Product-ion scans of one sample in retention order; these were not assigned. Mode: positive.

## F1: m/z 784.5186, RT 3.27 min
522.141 100
490.889 77
645.231 75
414.800 73
723.449 73
742.154 72
627.554 70
648.535 64
606.785 62
651.858 61
680.429 58
688.617 58
580.013 55
477.062 48
407.133 47
480.903 47
354.905 42
702.233 39

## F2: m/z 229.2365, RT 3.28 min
184.170 100
185.174 24
127.109 10
197.137 5
186.957 5
187.129 4
128.962 4
185.031 4
98.972 4
177.054 4
109.100 3
183.985 3
188.023 3
163.940 3
146.101 3
146.958 3
119.019 3
187.960 3

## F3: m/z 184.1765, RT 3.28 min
141.959 100
127.110 71
159.966 62
97.971 44
113.985 37
166.066 36
163.122 35
181.131 35
160.065 34
138.891 32
142.001 31
157.001 30
101.951 26
123.046 25
97.989 21

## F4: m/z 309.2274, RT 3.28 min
206.151 100
251.208 76
126.052 29
184.168 25
252.217 22
265.221 18
227.953 11
207.158 11
247.043 10
230.993 9
307.163 9
138.926 9
251.251 9
292.130 8
174.078 8
303.977 8
223.797 7
233.070 7

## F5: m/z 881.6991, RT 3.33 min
595.437 100
309.215 56
251.208 48
596.443 42
878.513 17
127.114 13
592.442 13
311.225 13
123.143 12
185.167 12
310.213 12
184.170 12
325.179 12
879.506 12
493.657 11
697.879 11
206.150 11
376.028 11

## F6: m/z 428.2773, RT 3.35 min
265.166 100
155.101 61
221.139 60
133.087 56
318.192 48
177.113 33
266.164 33
243.147 32
146.099 31
199.131 31
406.178 29
287.173 28
309.210 27
373.455 26
397.250 26
370.964 25
406.258 25
417.231 25

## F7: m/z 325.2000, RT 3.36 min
285.278 100
189.127 26
117.090 25
267.269 23
304.275 23
267.183 22
262.033 20
303.284 20
222.121 20
155.184 19
279.069 19
269.934 14

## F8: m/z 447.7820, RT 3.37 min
439.254 100
439.752 53
199.126 44
177.110 29
212.154 21
415.076 20
255.145 18
428.273 18
133.086 18
417.248 17
315.872 16
238.165 15
351.219 15
381.196 15
395.875 14
445.279 14
369.192 14
399.195 13

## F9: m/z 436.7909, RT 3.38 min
428.277 100
428.251 82
399.867 69
428.764 66
199.125 63
133.089 61
166.092 60
375.218 56
243.162 52
155.098 48
411.166 47
429.257 47
353.007 45
232.136 44
261.129 44
367.058 42
419.767 42
177.118 42

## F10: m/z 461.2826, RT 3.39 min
177.110 100
254.144 96
459.292 86
232.129 84
450.270 68
320.689 62
392.904 56
210.130 51
449.213 50
450.779 50
342.187 50
320.176 49
376.206 49
212.125 48
428.763 48
249.928 42
435.218 42
450.278 42

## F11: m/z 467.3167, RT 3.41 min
461.266 100
427.742 81
177.110 74
461.764 66
133.089 57
408.994 56
277.097 55
462.260 55
295.182 53
447.224 53
464.169 52
458.789 51
450.260 50
232.124 49
321.109 49
435.683 49
135.001 48
298.164 48

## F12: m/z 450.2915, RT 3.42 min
133.084 100
243.152 77
199.122 65
195.133 50
448.262 45
172.972 43
117.097 41
135.102 41
207.118 39
287.170 38
331.213 36
265.163 35
177.117 34
221.148 34
312.965 34
404.244 33
175.099 30
115.037 29

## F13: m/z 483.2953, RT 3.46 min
480.798 100
133.086 63
254.147 61
221.134 57
276.149 54
472.291 54
177.109 51
232.126 49
386.231 44
300.015 39
309.203 37
416.447 36
432.784 36
305.161 36
283.185 35
461.774 35
134.091 32
138.034 32

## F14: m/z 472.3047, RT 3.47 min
420.913 100
241.004 92
411.214 85
102.066 82
177.115 81
155.100 78
470.290 77
444.873 76
221.142 73
199.131 72
124.079 71
442.516 71
357.210 70
298.167 68
455.000 66
265.164 65
266.159 63
425.132 63

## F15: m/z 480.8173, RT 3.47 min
296.188 100
276.151 94
177.108 88
199.125 81
133.089 76
298.676 76
384.181 76
425.235 76
453.194 76
478.853 76
146.094 75
461.191 75
472.285 72
479.168 72
210.116 69
478.517 67
193.074 61
197.892 58

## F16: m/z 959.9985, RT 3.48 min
727.462 100
740.399 86
902.528 63
265.154 60
861.739 60
883.981 60
484.904 58
690.409 56
685.801 54
808.763 54
412.951 49
492.001 49
703.889 46
635.313 40
789.981 39
760.851 35
811.765 35
678.997 25

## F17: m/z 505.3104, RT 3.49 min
254.142 100
177.114 96
502.811 81
221.138 67
503.312 60
232.130 58
494.301 52
276.153 50
393.211 50
199.125 44
309.689 42
298.173 42
219.131 38
243.118 38
429.278 38
467.881 38
329.174 37
259.101 36

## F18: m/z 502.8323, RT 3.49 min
480.798 100
494.803 92
494.304 78
500.528 63
133.084 59
453.028 59
276.152 58
423.948 58
210.113 53
485.088 53
199.128 52
254.141 51
320.674 51
393.227 50
177.108 48
327.202 48
461.264 47
284.160 45

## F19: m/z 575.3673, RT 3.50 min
562.146 100
494.303 89
345.212 86
573.332 83
572.848 80
534.194 77
511.944 70
400.910 65
132.985 63
421.252 63
412.765 59
133.084 56
412.265 56
445.186 56
277.174 55
538.308 54
280.173 52
267.176 51

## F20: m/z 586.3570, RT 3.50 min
445.266 100
441.780 98
333.709 88
323.978 84
517.784 82
328.088 75
516.287 75
542.323 73
539.153 72
517.835 69
379.706 67
170.121 64
324.946 61
481.251 60
467.262 58
524.280 58
357.195 57
583.877 57

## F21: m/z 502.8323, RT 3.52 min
254.151 100
473.921 59
478.876 57
440.243 56
473.882 56
438.919 54
474.233 54
280.993 48
102.064 47
470.238 47
187.996 46
397.238 46
464.384 46
232.124 45
479.216 45
189.927 42
481.824 42
166.092 42

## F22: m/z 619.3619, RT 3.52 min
616.860 100
617.361 69
608.348 32
482.191 27
532.971 24
615.871 24
144.074 23
616.331 23
502.913 22
608.825 22
245.111 21
357.364 21
613.331 21
572.301 20
206.115 19
581.030 19
582.858 19
482.261 19

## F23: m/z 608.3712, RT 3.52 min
606.380 100
605.868 83
269.157 69
422.241 58
379.062 57
442.767 54
133.086 51
538.802 50
285.984 50
405.220 49
578.500 46
576.468 45
419.229 43
464.800 43
481.256 40
393.213 39
101.059 38
488.010 38

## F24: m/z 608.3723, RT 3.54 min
537.228 100
372.990 84
605.345 84
122.062 83
601.225 80
605.877 77
606.394 77
291.159 76
275.966 68
314.173 66
337.116 66
282.161 59
442.934 59
540.813 59
353.725 58
503.158 56
538.797 55
546.835 53

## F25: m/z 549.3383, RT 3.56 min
546.834 100
547.838 79
547.337 69
133.087 51
232.128 49
377.225 32
243.156 31
311.214 31
460.790 30
342.199 30
547.440 30
525.337 29
525.889 29
474.783 29
527.013 29
266.994 28
252.170 28
430.263 28

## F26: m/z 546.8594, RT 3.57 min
526.503 100
538.324 92
526.992 87
232.127 80
463.887 57
520.528 56
133.086 54
538.498 54
500.987 50
529.481 50
210.113 49
525.820 49
254.142 48
318.721 48
265.163 47
298.170 47
166.094 46
252.170 46

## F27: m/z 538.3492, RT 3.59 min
510.016 100
503.232 84
221.137 80
503.568 80
124.079 74
109.104 71
397.733 71
480.479 68
243.152 67
506.878 66
309.188 64
493.820 59
469.069 58
292.076 57
355.381 57
509.991 55
535.495 53
254.865 50

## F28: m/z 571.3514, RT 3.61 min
568.861 100
569.849 78
276.157 61
222.140 53
569.365 53
166.099 52
188.105 48
254.146 48
477.158 47
126.055 44
523.237 44
360.731 43
430.750 43
256.838 41
475.221 40
494.187 40
480.475 39
276.125 38

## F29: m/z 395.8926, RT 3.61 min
177.110 100
333.211 73
393.882 72
394.190 68
274.056 66
393.195 66
241.910 61
382.020 60
218.136 59
341.102 59
324.229 55
133.082 52
309.203 51
394.308 50
361.165 49
371.224 49
216.980 48
261.982 45

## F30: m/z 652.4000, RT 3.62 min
536.426 100
177.112 94
643.614 92
625.223 87
520.950 86
454.020 81
614.420 78
649.412 78
449.242 75
482.081 75
586.346 71
265.163 70
649.894 70
594.730 65
101.063 63
300.856 62
642.883 62
447.889 60

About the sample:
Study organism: Homo sapiens
Acquired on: maXis
Study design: Skin swabs from many body sites of two healthy volunteers were analysed by LC-MS/MS to map the molecular composition of the skin surface in 3D. Beauty products used by the subjects and blanks are also included.
Study: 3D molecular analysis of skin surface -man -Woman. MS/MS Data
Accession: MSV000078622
